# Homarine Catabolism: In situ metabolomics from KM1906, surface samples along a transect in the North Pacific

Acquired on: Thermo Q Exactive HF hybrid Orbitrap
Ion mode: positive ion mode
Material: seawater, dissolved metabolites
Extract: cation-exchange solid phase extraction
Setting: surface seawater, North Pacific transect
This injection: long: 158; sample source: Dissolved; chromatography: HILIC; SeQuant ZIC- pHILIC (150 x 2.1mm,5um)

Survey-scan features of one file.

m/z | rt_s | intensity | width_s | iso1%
99.056 | 5 | 8.9e4 | 19 | -
108.045 | 5 | 7.7e4 | 6 | -
117.103 | 5 | 6.3e4 | 13 | -
109.101 | 5 | 5.2e4 | 5 | -
71.050 | 7 | 8.4e4 | 6 | -
64.017 | 7 | 7.9e4 | 5 | -
128.107 | 7 | 7.0e4 | 7 | -
95.086 | 7 | 6.5e4 | 7 | -
69.045 | 7 | 5.2e4 | 10 | -
95.019 | 7 | 6.3e4 | 19 | -
127.087 | 7 | 5.7e4 | 9 | -
410.162 | 8 | 9.2e4 | 6 | -
66.035 | 8 | 5.0e4 | 9 | -
110.097 | 8 | 4.2e4 | 6 | -
97.065 | 8 | 3.7e4 | 14 | -
365.104 | 9 | 6.2e4 | 6 | -
117.114 | 9 | 5.2e4 | 4 | -
140.143 | 9 | 4.1e4 | 16 | -
95.069 | 9 | 3.8e4 | 9 | -
208.191 | 9 | 3.3e4 | 6 | -
142.159 | 9 | 3.0e4 | 9 | -
170.154 | 9 | 2.6e4 | 21 | -
144.982 | 10 | 7.5e4 | 5 | -
312.229 | 10 | 5.3e4 | 21 | -
382.130 | 10 | 3.8e4 | 12 | -
122.060 | 10 | 3.7e4 | 17 | -
388.212 | 10 | 3.6e4 | 19 | -
90.111 | 10 | 3.3e4 | 15 | -
131.163 | 10 | 2.9e4 | 11 | -
367.094 | 11 | 9.0e4 | 6 | -
536.166 | 11 | 3.3e4 | 60 | -
358.234 | 11 | 3.0e4 | 20 | -
88.051 | 11 | 2.3e4 | 58 | -
216.095 | 12 | 6.4e4 | 12 | -
84.064 | 13 | 9.6e4 | 7 | -
211.108 | 13 | 3.1e4 | 10 | -
428.276 | 13 | 2.7e4 | 32 | -
147.959 | 13 | 2.1e4 | 13 | -
89.060 | 13 | 1.8e4 | 6 | -
257.153 | 14 | 9.8e4 | 16 | -
148.112 | 14 | 3.5e4 | 15 | -
165.139 | 14 | 2.8e4 | 16 | -
178.986 | 14 | 2.5e4 | 20 | -
225.135 | 14 | 2.5e4 | 12 | -
106.066 | 14 | 2.4e4 | 16 | -
134.097 | 14 | 1.9e4 | 23 | -
181.015 | 14 | 1.8e4 | 82 | -
108.081 | 16 | 6.6e4 | 35 | -
342.108 | 16 | 6.0e4 | 83 | -
324.217 | 16 | 3.5e4 | 58 | -
110.072 | 16 | 2.5e4 | 11 | -
173.117 | 16 | 1.8e4 | 10 | -
138.091 | 16 | 1.7e4 | 7 | -
127.075 | 16 | 1.7e4 | 14 | -
186.953 | 17 | 2.4e4 | 8 | -
209.013 | 17 | 1.7e4 | 20 | -
123.117 | 17 | 1.6e4 | 26 | -
193.002 | 18 | 2.6e4 | 25 | -
460.270 | 18 | 2.3e4 | 32 | -
153.102 | 18 | 1.8e4 | 18 | -
230.065 | 18 | 1.7e4 | 9 | -
169.122 | 18 | 1.6e4 | 16 | -
158.094 | 19 | 2.8e4 | 13 | -
232.114 | 19 | 1.8e4 | 10 | -
182.023 | 19 | 1.7e4 | 7 | -
141.113 | 19 | 6.9e4 | 19 | -
141.984 | 19 | 2.0e4 | 11 | -
78.956 | 19 | 1.9e4 | 8 | -
84.058 | 20 | 3.3e4 | 27 | -
156.991 | 20 | 2.4e4 | 31 | -
537.166 | 20 | 1.6e4 | 20 | -
338.056 | 21 | 3.1e4 | 47 | -
273.254 | 21 | 2.7e4 | 13 | -
125.082 | 21 | 2.0e4 | 35 | -
399.891 | 21 | 1.9e4 | 30 | -
154.123 | 21 | 1.5e4 | 17 | -
358.201 | 22 | 5.8e4 | 66 | -
208.191 | 22 | 1.9e4 | 40 | -
139.112 | 22 | 1.9e4 | 8 | -
149.014 | 22 | 1.5e4 | 24 | -
136.112 | 23 | 2.3e4 | 43 | -
184.038 | 24 | 2.6e4 | 76 | -
371.327 | 24 | 1.9e4 | 77 | -
437.346 | 24 | 1.7e4 | 31 | -
183.030 | 25 | 2.7e4 | 38 | -
193.095 | 25 | 1.9e4 | 78 | -
164.107 | 25 | 1.5e4 | 6 | -
115.076 | 26 | 2.1e4 | 58 | -
270.038 | 26 | 1.7e4 | 51 | -
169.134 | 26 | 1.6e4 | 14 | -
130.123 | 26 | 1.6e4 | 13 | -
115.087 | 26 | 1.5e4 | 15 | -
384.359 | 27 | 3.3e4 | 83 | -
314.148 | 27 | 2.9e4 | 69 | -
288.253 | 27 | 1.8e4 | 12 | -
159.121 | 27 | 1.7e4 | 6 | -
97.085 | 28 | 7.6e4 | 52 | -
497.969 | 28 | 1.7e4 | 11 | -
215.164 | 28 | 1.5e4 | 24 | -
126.075 | 29 | 1.9e4 | 78 | -
75.103 | 29 | 1.6e4 | 10 | -
112.095 | 30 | 9.7e4 | 56 | -
141.113 | 30 | 6.9e4 | 11 | -
255.075 | 30 | 3.6e4 | 50 | -
97.992 | 30 | 2.1e4 | 75 | -
100.040 | 30 | 1.7e4 | 16 | -
355.369 | 30 | 1.6e4 | 14 | -
243.055 | 31 | 3.4e4 | 84 | -
191.111 | 31 | 2.2e4 | 34 | -
136.076 | 31 | 2.0e4 | 24 | -
133.134 | 32 | 5.1e4 | 58 | -
356.280 | 32 | 2.4e4 | 48 | -
343.154 | 32 | 1.5e4 | 22 | -
91.051 | 33 | 3.5e4 | 86 | -
401.887 | 33 | 2.1e4 | 12 | -
153.091 | 33 | 1.6e4 | 17 | -
74.061 | 33 | 6.1e4 | 25 | -
288.113 | 33 | 5.1e4 | 79 | -
335.978 | 33 | 4.0e4 | 18 | -
227.366 | 33 | 2.0e4 | 11 | -
126.066 | 33 | 1.9e4 | 8 | -
143.118 | 33 | 1.8e4 | 24 | -
78.956 | 33 | 1.8e4 | 64 | -
213.094 | 33 | 1.6e4 | 23 | -
150.091 | 36 | 1.7e4 | 21 | -
185.154 | 37 | 2.0e4 | 27 | -
340.268 | 38 | 7.9e4 | 89 | -
168.946 | 38 | 3.1e4 | 61 | -
256.166 | 39 | 2.5e4 | 40 | -
71.050 | 39 | 2.2e4 | 9 | -
227.362 | 39 | 2.1e4 | 8 | -
88.022 | 40 | 1.9e4 | 62 | -
304.176 | 40 | 1.8e4 | 19 | -
154.086 | 40 | 1.7e4 | 19 | -
166.975 | 41 | 1.8e4 | 74 | -
127.112 | 41 | 1.8e4 | 10 | -
133.064 | 41 | 1.6e4 | 62 | -
85.051 | 41 | 1.5e4 | 19 | -
141.113 | 42 | 7.0e4 | 6 | -
150.128 | 42 | 1.9e4 | 78 | -
159.157 | 42 | 1.5e4 | 12 | -
105.070 | 42 | 1.5e4 | 22 | -
112.062 | 43 | 7.5e4 | 18 | -
106.066 | 43 | 2.3e4 | 13 | -
382.877 | 43 | 2.0e4 | 63 | -
258.279 | 43 | 1.5e4 | 26 | -
82.053 | 44 | 4.6e4 | 110 | -
474.894 | 44 | 2.6e4 | 72 | -
399.395 | 44 | 1.6e4 | 57 | -
318.301 | 45 | 2.1e4 | 21 | -
166.050 | 45 | 1.8e4 | 69 | -
408.146 | 45 | 1.5e4 | 9 | -
195.088 | 46 | 4.0e4 | 85 | -
256.059 | 46 | 2.6e4 | 51 | -
416.374 | 46 | 1.9e4 | 50 | -
431.385 | 46 | 1.8e4 | 10 | -
202.144 | 46 | 1.6e4 | 21 | -
230.065 | 46 | 1.5e4 | 20 | -
84.045 | 47 | 1.8e4 | 15 | -
89.060 | 47 | 1.7e4 | 48 | -
126.066 | 47 | 1.7e4 | 15 | -
264.160 | 47 | 1.6e4 | 18 | -
199.049 | 49 | 2.3e4 | 45 | -
422.870 | 49 | 1.6e4 | 63 | -
198.149 | 49 | 1.6e4 | 19 | -
227.212 | 49 | 1.5e4 | 15 | -
212.033 | 49 | 3.3e4 | 90 | -
227.359 | 49 | 2.2e4 | 11 | -
104.037 | 49 | 1.8e4 | 45 | -
189.149 | 49 | 1.8e4 | 8 | -
257.071 | 49 | 1.6e4 | 29 | -
396.916 | 50 | 2.6e4 | 42 | -
334.310 | 50 | 1.6e4 | 36 | -
116.127 | 51 | 4.9e4 | 6 | -
251.985 | 51 | 1.6e4 | 50 | -
208.935 | 51 | 1.5e4 | 4 | -
234.918 | 52 | 2.7e4 | 79 | -
239.149 | 52 | 1.6e4 | 29 | -
117.066 | 53 | 1.9e4 | 45 | -
181.122 | 53 | 1.7e4 | 40 | -
151.097 | 56 | 1.9e4 | 42 | -
106.053 | 57 | 3.1e4 | 116 | -
394.353 | 58 | 1.5e4 | 19 | -
497.970 | 59 | 1.8e4 | 36 | -
113.060 | 60 | 1.5e4 | 21 | -
216.095 | 61 | 4.7e4 | 51 | -
493.328 | 61 | 2.5e4 | 20 | -
478.865 | 62 | 2.1e4 | 52 | -
246.243 | 62 | 1.8e4 | 64 | -
464.374 | 62 | 1.7e4 | 27 | -
343.154 | 63 | 1.7e4 | 19 | -
154.134 | 63 | 1.6e4 | 18 | -
240.919 | 63 | 1.5e4 | 24 | -
82.066 | 64 | 1.9e4 | 48 | -
384.146 | 64 | 2.0e4 | 45 | -
186.149 | 64 | 1.7e4 | 15 | -
182.118 | 64 | 1.7e4 | 51 | -
288.253 | 64 | 1.6e4 | 25 | -
120.056 | 64 | 1.5e4 | 13 | -
400.888 | 65 | 5.7e4 | 109 | -
